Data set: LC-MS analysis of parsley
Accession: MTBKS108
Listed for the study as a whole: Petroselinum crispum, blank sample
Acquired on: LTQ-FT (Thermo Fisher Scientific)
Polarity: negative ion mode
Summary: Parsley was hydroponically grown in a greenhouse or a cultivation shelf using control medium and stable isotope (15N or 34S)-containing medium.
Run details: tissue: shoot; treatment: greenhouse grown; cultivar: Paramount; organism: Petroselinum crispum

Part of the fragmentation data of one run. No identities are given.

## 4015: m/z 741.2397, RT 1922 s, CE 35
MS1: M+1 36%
| MZ | Intensity |
| --- | --- |
| 225.0666 | 0.039 |
| 279.1939 | 0.172 |
| 329.0579 | 0.597 |
| 409.1445 | 0.079 |
| 411.1913 | 1.000 |
| 417.3133 | 0.051 |
| 427.1452 | 0.083 |
| 475.1766 | 0.042 |
| 530.3259 | 0.043 |
| 535.2444 | 0.053 |
| 561.4800 | 0.070 |
| 571.3761 | 0.047 |
| 619.2654 | 0.060 |
| 620.3015 | 0.072 |
| 650.3260 | 0.050 |
| 650.9810 | 0.078 |
| 679.2435 | 0.071 |
| 695.2537 | 0.213 |
| 696.3204 | 0.187 |
| 697.3713 | 0.531 |
| 709.5596 | 0.056 |
| 722.9926 | 0.290 |

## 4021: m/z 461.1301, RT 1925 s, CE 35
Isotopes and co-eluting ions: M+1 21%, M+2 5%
| MZ | Intensity |
| --- | --- |
| 192.9584 | 0.186 |
| 337.0737 | 0.711 |
| 355.0928 | 1.000 |

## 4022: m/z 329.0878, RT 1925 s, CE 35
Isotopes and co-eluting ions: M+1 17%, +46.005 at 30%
| MZ | Intensity |
| --- | --- |
| 151.9856 | 0.032 |
| 166.9772 | 1.000 |

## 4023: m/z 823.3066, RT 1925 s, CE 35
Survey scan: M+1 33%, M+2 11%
| MZ | Intensity |
| --- | --- |
| 411.2287 | 1.000 |
| 477.3682 | 0.022 |
| 507.2995 | 0.023 |
| 509.3562 | 0.022 |
| 677.1735 | 0.030 |
| 703.4827 | 0.022 |
| 737.2597 | 0.022 |
| 787.0732 | 0.050 |
| 793.4785 | 0.029 |
| 805.0943 | 0.072 |

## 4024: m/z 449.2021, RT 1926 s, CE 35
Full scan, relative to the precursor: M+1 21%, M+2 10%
| MZ | Intensity |
| --- | --- |
| 259.1057 | 0.061 |
| 269.3305 | 0.047 |
| 273.0350 | 0.051 |
| 285.2714 | 0.020 |
| 287.0498 | 0.143 |
| 310.7787 | 0.021 |
| 313.1183 | 0.036 |
| 317.2040 | 0.048 |
| 333.2912 | 0.035 |
| 341.2935 | 0.123 |
| 345.2831 | 0.117 |
| 350.9967 | 0.056 |
| 367.1975 | 0.052 |
| 385.2847 | 0.154 |
| 403.1226 | 1.000 |
| 405.2415 | 0.069 |
| 431.2753 | 0.092 |

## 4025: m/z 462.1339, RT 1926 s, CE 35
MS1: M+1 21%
| MZ | Intensity |
| --- | --- |
| 193.0063 | 0.213 |
| 194.1691 | 0.093 |
| 337.1250 | 0.656 |
| 338.1575 | 0.679 |
| 355.1422 | 0.939 |
| 356.1239 | 1.000 |

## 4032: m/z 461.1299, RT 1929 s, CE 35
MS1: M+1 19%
| MZ | Intensity |
| --- | --- |
| 193.0790 | 0.174 |
| 337.0814 | 0.647 |
| 355.0715 | 1.000 |

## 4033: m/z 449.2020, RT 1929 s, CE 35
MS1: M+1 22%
| MZ | Intensity |
| --- | --- |
| 153.1052 | 0.023 |
| 161.1853 | 0.022 |
| 178.9223 | 0.037 |
| 259.2539 | 0.028 |
| 269.1054 | 0.043 |
| 271.2845 | 0.025 |
| 273.2800 | 0.036 |
| 287.0319 | 0.070 |
| 317.3039 | 0.028 |
| 327.1491 | 0.025 |
| 334.2482 | 0.021 |
| 341.1301 | 0.283 |
| 345.1212 | 0.230 |
| 367.0482 | 0.041 |
| 385.2059 | 0.409 |
| 402.4656 | 0.100 |
| 403.1538 | 1.000 |
| 405.2469 | 0.092 |
| 431.1326 | 0.045 |

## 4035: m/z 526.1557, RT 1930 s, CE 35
| MZ | Intensity |
| --- | --- |
| 156.9055 | 0.023 |
| 175.1012 | 0.046 |
| 184.1591 | 0.077 |
| 345.6716 | 0.020 |
| 348.2264 | 0.024 |
| 364.1571 | 0.030 |
| 390.3215 | 0.205 |
| 408.1428 | 1.000 |
| 451.7762 | 0.026 |
| 466.5174 | 0.036 |
| 478.0216 | 0.020 |
| 479.1525 | 0.081 |
| 480.1386 | 0.086 |
| 481.2394 | 0.130 |
| 508.2026 | 0.071 |

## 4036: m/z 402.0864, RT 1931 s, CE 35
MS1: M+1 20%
| MZ | Intensity |
| --- | --- |
| 152.0796 | 1.000 |
| 249.1118 | 0.269 |

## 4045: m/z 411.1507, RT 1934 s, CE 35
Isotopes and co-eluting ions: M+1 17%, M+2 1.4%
| MZ | Intensity |
| --- | --- |
| 129.1093 | 0.033 |
| 130.9958 | 0.042 |
| 143.0142 | 0.031 |
| 156.9173 | 0.134 |
| 159.0152 | 0.033 |
| 161.0164 | 0.211 |
| 168.8058 | 0.028 |
| 174.9580 | 0.343 |
| 233.1419 | 0.038 |
| 235.1069 | 0.666 |
| 241.0797 | 0.028 |
| 279.2712 | 0.431 |
| 293.1786 | 0.035 |
| 323.2332 | 0.025 |
| 349.1093 | 0.278 |
| 351.2439 | 0.540 |
| 365.1106 | 0.372 |
| 367.3227 | 0.093 |
| 375.3154 | 0.099 |
| 392.0475 | 0.026 |
| 393.1723 | 1.000 |

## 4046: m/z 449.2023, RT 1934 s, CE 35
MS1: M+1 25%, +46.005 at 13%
| MZ | Intensity |
| --- | --- |
| 151.9827 | 0.028 |
| 153.0183 | 0.024 |
| 163.0267 | 0.028 |
| 179.1145 | 0.026 |
| 271.1544 | 0.025 |
| 273.2055 | 0.033 |
| 287.1642 | 0.021 |
| 315.1501 | 0.021 |
| 316.3433 | 0.034 |
| 317.1281 | 0.054 |
| 341.2075 | 0.166 |
| 345.2280 | 0.128 |
| 367.2426 | 0.026 |
| 385.1560 | 0.265 |
| 403.0323 | 1.000 |
| 405.1142 | 0.045 |
| 431.1594 | 0.035 |

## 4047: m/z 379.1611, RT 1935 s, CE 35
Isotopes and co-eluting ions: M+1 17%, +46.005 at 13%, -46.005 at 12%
| MZ | Intensity |
| --- | --- |
| 199.2314 | 0.095 |
| 215.1808 | 0.022 |
| 217.0487 | 0.165 |
| 241.1039 | 0.021 |
| 299.1817 | 0.026 |
| 331.2136 | 0.029 |
| 333.1703 | 1.000 |
| 335.1205 | 0.046 |
| 361.2389 | 0.236 |

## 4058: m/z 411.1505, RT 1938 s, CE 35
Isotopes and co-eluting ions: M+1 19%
| MZ | Intensity |
| --- | --- |
| 124.8984 | 0.046 |
| 129.1588 | 0.032 |
| 131.0156 | 0.034 |
| 143.1270 | 0.052 |
| 157.0670 | 0.120 |
| 161.0313 | 0.320 |
| 175.1041 | 0.406 |
| 206.1530 | 0.032 |
| 233.0673 | 0.047 |
| 235.0919 | 0.833 |
| 278.1407 | 0.230 |
| 279.2573 | 1.000 |
| 280.1801 | 0.031 |
| 293.1149 | 0.134 |
| 337.2947 | 0.040 |
| 349.2007 | 0.145 |
| 351.1239 | 0.419 |
| 363.7757 | 0.054 |
| 364.4138 | 0.078 |
| 365.2193 | 0.039 |
| 375.2502 | 0.059 |
| 393.3277 | 0.771 |

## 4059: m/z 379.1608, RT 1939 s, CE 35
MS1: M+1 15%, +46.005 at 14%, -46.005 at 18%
| MZ | Intensity |
| --- | --- |
| 118.8741 | 0.034 |
| 137.1344 | 0.045 |
| 142.9565 | 0.063 |
| 153.0224 | 0.038 |
| 161.0421 | 0.058 |
| 199.1324 | 0.344 |
| 215.2053 | 0.043 |
| 217.2229 | 0.339 |
| 241.0028 | 0.110 |
| 299.1803 | 0.071 |
| 305.0513 | 0.026 |
| 315.1360 | 0.026 |
| 317.3611 | 0.094 |
| 318.7997 | 0.034 |
| 331.3441 | 0.062 |
| 333.0533 | 1.000 |
| 335.3802 | 0.037 |
| 338.0565 | 0.086 |
| 343.3329 | 0.139 |
| 350.1026 | 0.028 |
| 361.2551 | 0.847 |
| 362.1944 | 0.055 |

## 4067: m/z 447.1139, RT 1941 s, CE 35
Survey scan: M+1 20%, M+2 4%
| MZ | Intensity |
| --- | --- |
| 135.0930 | 0.036 |
| 151.0296 | 0.204 |
| 152.0181 | 0.468 |
| 153.0260 | 0.094 |
| 160.9727 | 0.161 |
| 162.9571 | 0.329 |
| 174.9930 | 0.045 |
| 176.9797 | 0.259 |
| 179.0659 | 0.200 |
| 193.0393 | 0.048 |
| 194.9935 | 0.031 |
| 205.1093 | 0.042 |
| 207.1238 | 0.271 |
| 219.1331 | 0.129 |
| 225.1075 | 0.062 |
| 237.0709 | 0.054 |
| 253.1001 | 0.044 |
| 271.1704 | 0.507 |
| 297.0853 | 0.112 |
| 315.0687 | 1.000 |
| 403.2070 | 0.157 |
| 429.1877 | 0.115 |

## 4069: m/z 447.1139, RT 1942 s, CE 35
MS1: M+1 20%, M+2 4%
| MZ | Intensity |
| --- | --- |
| 151.0799 | 0.226 |
| 151.9845 | 0.674 |
| 152.9670 | 0.370 |
| 161.0737 | 0.264 |
| 162.9783 | 0.396 |
| 164.1147 | 0.258 |
| 177.0723 | 0.232 |
| 178.0226 | 0.151 |
| 178.9811 | 0.209 |
| 180.0322 | 0.188 |
| 206.9837 | 0.256 |
| 207.9102 | 0.195 |
| 220.1294 | 0.077 |
| 271.1341 | 0.448 |
| 272.0481 | 0.481 |
| 297.0880 | 0.125 |
| 298.1943 | 0.144 |
| 315.0665 | 0.800 |
| 316.1826 | 1.000 |
| 403.1815 | 0.141 |
| 404.2153 | 0.266 |
| 430.1515 | 0.209 |

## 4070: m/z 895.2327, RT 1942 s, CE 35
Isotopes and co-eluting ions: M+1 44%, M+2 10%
| MZ | Intensity |
| --- | --- |
| 344.3912 | 0.150 |
| 411.3375 | 0.177 |
| 447.0691 | 1.000 |
| 523.1870 | 0.088 |
| 538.0347 | 0.318 |
| 547.2754 | 0.654 |
| 619.3288 | 0.068 |
| 653.3849 | 0.102 |
| 679.2466 | 0.088 |
| 687.5820 | 0.088 |
| 696.8817 | 0.117 |
| 733.1723 | 0.396 |
| 766.3907 | 0.157 |
| 767.9788 | 0.214 |
| 769.1354 | 0.117 |
| 859.3990 | 0.345 |
| 864.6386 | 0.195 |
| 876.8378 | 0.407 |
| 877.5248 | 0.229 |

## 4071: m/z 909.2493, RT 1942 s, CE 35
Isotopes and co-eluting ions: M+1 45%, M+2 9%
| MZ | Intensity |
| --- | --- |
| 327.0130 | 0.194 |
| 575.3781 | 0.161 |
| 587.1771 | 0.268 |
| 591.0430 | 0.094 |
| 613.2977 | 0.219 |
| 676.1551 | 0.108 |
| 787.5774 | 0.194 |
| 794.6912 | 0.172 |
| 891.1673 | 1.000 |

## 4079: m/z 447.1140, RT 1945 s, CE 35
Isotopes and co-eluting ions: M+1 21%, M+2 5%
| MZ | Intensity |
| --- | --- |
| 151.9503 | 0.657 |
| 153.0688 | 0.314 |
| 161.0369 | 0.269 |
| 162.0925 | 0.092 |
| 162.9988 | 0.542 |
| 164.0702 | 0.206 |
| 176.9509 | 0.355 |
| 178.0508 | 0.137 |
| 179.0288 | 0.330 |
| 180.0731 | 0.104 |
| 193.1243 | 0.101 |
| 207.0102 | 0.442 |
| 208.0820 | 0.094 |
| 219.0562 | 0.121 |
| 271.0803 | 0.638 |
| 272.1581 | 0.303 |
| 297.1005 | 0.187 |
| 315.1143 | 1.000 |
| 316.1954 | 0.627 |
| 403.0810 | 0.199 |
| 429.1260 | 0.110 |
| 430.2372 | 0.123 |

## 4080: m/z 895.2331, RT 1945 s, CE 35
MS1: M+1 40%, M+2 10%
| MZ | Intensity |
| --- | --- |
| 299.0567 | 0.057 |
| 433.2043 | 0.152 |
| 447.2443 | 1.000 |
| 498.3753 | 0.125 |
| 583.0977 | 0.040 |
| 601.0287 | 0.077 |
| 712.6268 | 0.040 |
| 715.1389 | 0.141 |
| 719.3598 | 0.067 |
| 733.3858 | 0.165 |
| 757.1545 | 0.071 |
| 762.3811 | 0.216 |
| 769.0746 | 0.044 |
| 784.6064 | 0.065 |
| 785.5018 | 0.041 |
| 805.1331 | 0.033 |
| 834.8912 | 0.120 |
| 851.2628 | 0.112 |
| 877.1257 | 0.252 |

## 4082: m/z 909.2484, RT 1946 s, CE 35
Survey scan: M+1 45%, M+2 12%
| MZ | Intensity |
| --- | --- |
| 418.9333 | 0.147 |
| 447.3292 | 0.389 |
| 497.0319 | 0.201 |
| 514.4843 | 0.334 |
| 523.9753 | 0.423 |
| 534.0728 | 0.160 |
| 566.9648 | 0.571 |
| 595.9302 | 0.363 |
| 672.3287 | 1.000 |
| 709.3069 | 0.187 |
| 729.1635 | 0.122 |
| 780.2375 | 0.521 |
| 891.2963 | 0.923 |

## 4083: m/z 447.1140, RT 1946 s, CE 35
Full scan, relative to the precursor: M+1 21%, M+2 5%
| MZ | Intensity |
| --- | --- |
| 150.8789 | 0.289 |
| 152.0312 | 0.681 |
| 152.9638 | 0.485 |
| 154.0611 | 0.212 |
| 161.0583 | 0.261 |
| 163.0833 | 0.619 |
| 163.9456 | 0.243 |
| 164.9902 | 0.231 |
| 177.1164 | 0.243 |
| 179.0324 | 0.398 |
| 180.9535 | 0.292 |
| 206.9410 | 0.344 |
| 271.0871 | 0.355 |
| 272.1139 | 0.431 |
| 273.1153 | 0.393 |
| 299.0107 | 0.216 |
| 315.1195 | 0.431 |
| 316.1839 | 0.778 |
| 317.2227 | 1.000 |
| 403.2287 | 0.221 |
| 405.2373 | 0.350 |
| 431.2580 | 0.217 |

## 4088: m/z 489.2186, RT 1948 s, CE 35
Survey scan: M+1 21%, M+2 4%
| MZ | Intensity |
| --- | --- |
| 443.3094 | 1.000 |
| 471.2774 | 0.059 |

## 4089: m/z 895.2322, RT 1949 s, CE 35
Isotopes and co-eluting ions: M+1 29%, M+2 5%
| MZ | Intensity |
| --- | --- |
| 413.2576 | 0.101 |
| 433.1820 | 0.099 |
| 447.1483 | 1.000 |
| 498.8473 | 0.165 |
| 508.0345 | 0.297 |
| 526.3798 | 0.117 |
| 529.9770 | 0.137 |
| 538.1405 | 0.135 |
| 593.4737 | 0.182 |
| 607.3186 | 0.135 |
| 715.5294 | 0.272 |
| 730.0322 | 0.099 |
| 733.0329 | 0.589 |
| 767.9925 | 0.224 |
| 790.3271 | 0.129 |
| 797.5495 | 0.190 |
| 805.5573 | 0.108 |
| 807.4184 | 0.121 |
| 841.6334 | 0.173 |
| 850.6557 | 0.135 |
| 859.3044 | 0.301 |
| 877.2114 | 0.968 |

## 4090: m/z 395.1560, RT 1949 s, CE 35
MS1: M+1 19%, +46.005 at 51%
| MZ | Intensity |
| --- | --- |
| 149.0768 | 0.022 |
| 161.0869 | 0.124 |
| 233.0967 | 0.065 |
| 263.2002 | 1.000 |
| 293.1632 | 0.048 |
| 349.1530 | 0.177 |
| 377.2272 | 0.046 |

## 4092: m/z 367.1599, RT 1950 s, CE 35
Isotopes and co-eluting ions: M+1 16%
| MZ | Intensity |
| --- | --- |
| 125.1318 | 0.092 |
| 126.9732 | 0.100 |
| 140.9781 | 0.060 |
| 145.1308 | 0.125 |
| 147.0915 | 0.031 |
| 155.0894 | 0.125 |
| 157.0320 | 0.022 |
| 159.0055 | 0.043 |
| 160.9534 | 0.025 |
| 171.0110 | 0.286 |
| 173.0955 | 0.245 |
| 178.9733 | 0.154 |
| 183.0723 | 0.156 |
| 201.0775 | 0.082 |
| 203.0755 | 0.024 |
| 205.1036 | 0.026 |
| 219.0646 | 0.039 |
| 235.1172 | 0.029 |
| 249.1295 | 0.023 |
| 321.1568 | 0.039 |
| 349.1913 | 0.540 |
| 351.1305 | 1.000 |

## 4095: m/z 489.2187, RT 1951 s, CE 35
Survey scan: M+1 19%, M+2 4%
| MZ | Intensity |
| --- | --- |
| 443.2185 | 1.000 |
| 471.1348 | 0.043 |

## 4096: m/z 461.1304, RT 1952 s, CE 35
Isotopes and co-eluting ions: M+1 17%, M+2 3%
| MZ | Intensity |
| --- | --- |
| 137.0716 | 0.024 |
| 167.0908 | 0.026 |
| 193.0370 | 0.174 |
| 299.1871 | 0.022 |
| 329.1474 | 0.164 |
| 337.1229 | 0.696 |
| 355.1099 | 1.000 |
| 417.1823 | 0.040 |

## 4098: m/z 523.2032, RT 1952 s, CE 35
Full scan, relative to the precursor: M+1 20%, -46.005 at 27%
| MZ | Intensity |
| --- | --- |
| 331.1998 | 0.057 |
| 361.1530 | 0.208 |
| 463.1789 | 0.054 |
| 477.2410 | 1.000 |
| 487.3427 | 0.021 |
| 505.2565 | 0.162 |
